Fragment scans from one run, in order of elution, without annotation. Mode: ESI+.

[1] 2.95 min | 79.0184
56.966 100
58.505 4
63.998 18
67.510 17
76.516 15
79.022 21

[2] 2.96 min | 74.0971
56.050 44
57.034 19
74.097 100

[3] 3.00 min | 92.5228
52.832 6
53.511 5
57.816 6
60.958 100
69.507 14
71.664 9
78.512 6
79.074 5
81.015 25

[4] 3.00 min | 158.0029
78.998 23
97.008 68
106.992 54
120.024 4
125.003 100
130.008 6
148.018 7

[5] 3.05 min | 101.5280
56.965 100
70.013 17
79.018 53
88.024 17

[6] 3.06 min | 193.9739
58.066 26
107.049 18
135.044 100

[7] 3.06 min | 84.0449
56.050 21
60.958 3
72.028 1
84.045 100

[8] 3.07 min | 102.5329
56.965 100
70.013 10
79.018 46
88.024 21

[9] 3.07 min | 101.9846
56.965 100
70.013 13
79.018 53
88.024 25

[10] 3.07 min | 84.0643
56.050 100
60.958 5

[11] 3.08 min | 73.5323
56.050 100
56.360 4
57.034 28
57.275 4
60.299 5
60.576 4
65.967 6
70.516 4
71.043 17
71.047 6

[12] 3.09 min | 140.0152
56.966 24
74.097 100
80.946 10
114.089 8
116.966 29

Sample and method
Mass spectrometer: Q Exactive Plus
Sample: material: backyard soil; state: MO; setting: city: Blue Springs; method: C18 reverse phase, positive mode, Q Exactive Plus; extract: methanol/dichloromethane/ethyl acetate/acetonitrile 1:1:1:1
Title: Universtiy of Oklahoma USA soils 2019
